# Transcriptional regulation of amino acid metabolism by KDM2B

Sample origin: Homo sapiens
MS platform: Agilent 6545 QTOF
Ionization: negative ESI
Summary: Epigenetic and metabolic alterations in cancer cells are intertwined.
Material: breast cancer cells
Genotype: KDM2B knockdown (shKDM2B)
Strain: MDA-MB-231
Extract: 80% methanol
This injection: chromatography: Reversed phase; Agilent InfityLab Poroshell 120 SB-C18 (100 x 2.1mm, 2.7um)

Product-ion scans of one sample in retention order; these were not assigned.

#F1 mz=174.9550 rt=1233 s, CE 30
67.030:1;
72.992:11;
75.007:7;
100.008:25;
101.004:52;
117.035:3;
118.965:10;
131.014:8;
145.029:19;
146.026:28;
146.959:100;
147.963:2

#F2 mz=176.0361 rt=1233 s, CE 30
72.992:3;
75.007:3;
78.957:16;
100.008:28;
101.004:100;
107.056:1;
118.965:2;
130.018:2;
131.014:8;
132.034:2;
133.030:6;
145.028:6;
146.026:60;
146.959:12;
147.963:3;
158.925:7;
174.009:6;
176.034:9

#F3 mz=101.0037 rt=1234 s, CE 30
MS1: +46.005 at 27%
56.662:5;
58.594:4;
60.382:6;
65.782:5;
72.186:6;
80.186:6;
93.766:5;
101.004:100

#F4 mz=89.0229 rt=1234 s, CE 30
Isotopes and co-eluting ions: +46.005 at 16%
52.583:7;
59.012:11;
60.992:15;
72.595:7;
89.023:100

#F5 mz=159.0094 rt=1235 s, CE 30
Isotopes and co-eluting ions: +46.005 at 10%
71.957:2;
85.900:1;
97.064:2;
100.008:8;
101.004:20;
102.987:1;
115.020:2;
130.982:6;
131.983:1;
144.022:1;
159.010:100

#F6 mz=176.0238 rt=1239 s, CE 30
72.992:4;
75.007:5;
78.957:17;
100.007:28;
101.004:100;
113.001:2;
117.035:3;
118.965:5;
130.018:3;
131.015:7;
132.034:2;
133.029:6;
145.029:10;
146.026:68;
146.959:33;
147.963:2;
158.925:7;
174.009:5

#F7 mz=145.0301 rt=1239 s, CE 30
87.024:25;
93.872:7;
101.004:22;
103.973:6;
145.030:100

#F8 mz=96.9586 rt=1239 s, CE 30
78.957:23;
79.956:4;
96.958:100

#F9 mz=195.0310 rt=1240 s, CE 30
61.009:3;
75.007:1;
88.007:1;
89.003:8;
96.958:2;
116.002:1;
116.998:3;
130.991:4;
147.010:1;
158.845:2;
160.840:100;
164.035:1;
190.999:2;
193.015:3;
195.030:2

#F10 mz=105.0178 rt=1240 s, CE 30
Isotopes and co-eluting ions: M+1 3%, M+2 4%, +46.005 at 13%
59.012:19;
72.992:54;
75.007:8;
82.882:7;
105.018:100

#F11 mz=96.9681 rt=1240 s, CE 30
78.957:100;
79.956:21

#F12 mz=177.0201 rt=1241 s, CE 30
65.038:1;
72.992:1;
78.957:20;
92.994:3;
100.008:13;
101.004:100;
113.001:1;
119.014:1;
131.014:6;
133.029:7;
141.867:9;
146.026:30;
158.925:8;
159.877:2;
160.842:1;
174.009:3;
175.004:18
